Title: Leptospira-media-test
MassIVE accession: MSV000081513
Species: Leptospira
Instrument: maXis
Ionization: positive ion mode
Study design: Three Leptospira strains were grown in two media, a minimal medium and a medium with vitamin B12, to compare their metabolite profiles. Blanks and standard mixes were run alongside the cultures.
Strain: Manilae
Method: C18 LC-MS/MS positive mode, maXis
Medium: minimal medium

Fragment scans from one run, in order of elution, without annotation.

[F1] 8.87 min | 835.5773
-----
140.0675:5%
311.2941:4%
832.5320:4%
835.5783:100%
-----

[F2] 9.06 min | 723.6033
-----
579.5344:5%
580.5306:2%
723.6011:100%
-----

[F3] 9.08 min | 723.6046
-----
579.5153:5%
580.5401:3%
723.5979:100%
-----

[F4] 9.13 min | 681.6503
-----
100.1123:7%
364.3567:19%
365.3691:4%
381.3830:100%
382.3872:31%
383.3848:3%
645.6333:73%
646.6307:39%
647.6340:9%
663.6301:4%
681.6409:5%
-----

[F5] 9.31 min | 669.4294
-----
622.0289:9%
646.4373:6%
646.9173:6%
667.4100:15%
669.4318:100%
-----

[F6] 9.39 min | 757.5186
-----
389.2525:7%
679.4518:5%
755.4592:11%
757.5192:100%
-----

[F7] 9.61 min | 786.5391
-----
184.0740:7%
208.9119:5%
389.2545:5%
447.2881:4%
505.3338:7%
563.3750:5%
786.5371:100%
-----

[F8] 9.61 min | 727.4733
-----
591.5353:5%
704.4722:10%
724.6118:7%
727.4727:100%
-----

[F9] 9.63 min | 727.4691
-----
649.4293:4%
704.4637:6%
704.9613:4%
727.4690:100%
-----

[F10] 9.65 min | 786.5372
-----
331.2104:6%
786.5430:100%
-----

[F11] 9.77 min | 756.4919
-----
733.4914:6%
733.9854:8%
756.4913:100%
-----

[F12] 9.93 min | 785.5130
-----
417.2448:5%
785.5103:100%
-----

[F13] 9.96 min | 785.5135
-----
475.2866:7%
533.3394:5%
785.5151:100%
-----

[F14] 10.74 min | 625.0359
-----
475.9940:2%
477.9894:4%
540.0061:10%
558.0173:4%
622.0289:100%
623.0320:18%
-----

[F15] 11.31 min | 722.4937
-----
439.2039:11%
440.2042:6%
495.2675:62%
496.2706:26%
551.3306:100%
552.3345:44%
607.3907:96%
608.3956:45%
609.3917:8%
663.4542:92%
664.4577:43%
665.4500:10%
685.4372:55%
686.4438:12%
-----

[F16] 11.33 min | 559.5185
-----
115.9617:2%
559.5190:100%
-----

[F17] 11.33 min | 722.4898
-----
439.2076:9%
495.2664:73%
496.2665:18%
551.3298:100%
552.3331:28%
553.3383:5%
607.3906:91%
608.3980:39%
609.3943:5%
663.4535:72%
664.4579:37%
665.4705:8%
685.4330:53%
686.4349:16%
-----

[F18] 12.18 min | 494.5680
-----
90.9767:20%
158.9630:15%
226.9487:11%
494.5662:100%
-----
